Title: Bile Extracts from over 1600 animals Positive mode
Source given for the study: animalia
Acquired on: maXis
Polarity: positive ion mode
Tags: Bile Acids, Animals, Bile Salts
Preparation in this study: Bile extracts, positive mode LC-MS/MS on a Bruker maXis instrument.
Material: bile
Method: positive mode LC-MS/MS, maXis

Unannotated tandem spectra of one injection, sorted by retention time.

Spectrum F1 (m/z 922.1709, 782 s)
302.1413 / 150
301.1400 / 999

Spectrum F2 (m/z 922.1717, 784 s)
303.1442 / 40
302.1418 / 151
302.1032 / 33
301.1406 / 999
301.0664 / 48

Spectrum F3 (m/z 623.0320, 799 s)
623.0315 / 894
559.0209 / 57
558.0155 / 333
541.0066 / 118
540.0068 / 999
478.9883 / 59
477.9883 / 384
475.9954 / 251
457.9862 / 56
455.9879 / 205
415.9724 / 143
413.9756 / 118
395.9670 / 50
393.9708 / 209
353.9527 / 53
351.9583 / 70
331.9529 / 117
289.9421 / 70

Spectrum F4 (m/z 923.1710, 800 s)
644.0049 / 36
302.1416 / 160
302.1078 / 43
301.1371 / 999

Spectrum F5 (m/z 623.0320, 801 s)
623.0324 / 811
558.0190 / 322
541.0101 / 119
540.0070 / 999
477.9890 / 382
475.9951 / 232
457.9804 / 76
455.9879 / 212
415.9722 / 120
413.9755 / 123
393.9690 / 229
353.9544 / 51
351.9596 / 86
333.9508 / 54
331.9530 / 113
329.9583 / 51
289.9430 / 57
287.9487 / 55

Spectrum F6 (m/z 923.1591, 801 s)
644.0117 / 86
643.9749 / 36
319.1599 / 58
303.1400 / 54
302.1440 / 305
301.1404 / 999

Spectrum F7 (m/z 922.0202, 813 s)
922.0151 / 278
644.0115 / 115
342.1703 / 31
303.1516 / 51
302.1421 / 198
301.1421 / 999
301.0326 / 56

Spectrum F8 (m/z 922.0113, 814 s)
922.0066 / 250
644.0118 / 114
302.1421 / 223
302.1039 / 36
301.1400 / 999
301.0883 / 80

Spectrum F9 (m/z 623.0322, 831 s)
623.0305 / 967
558.0175 / 380
541.0042 / 127
540.0060 / 999
477.9897 / 428
475.9936 / 272
457.9848 / 71
455.9862 / 247
415.9731 / 150
413.9732 / 158
393.9703 / 284
353.9567 / 61
351.9580 / 92
331.9518 / 141
329.9549 / 64
289.9441 / 84
269.9356 / 57
125.9890 / 55

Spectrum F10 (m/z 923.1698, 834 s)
789.9940 / 46
319.1270 / 55
302.1439 / 145
301.1398 / 999
301.0840 / 108
300.1186 / 33
300.0630 / 34
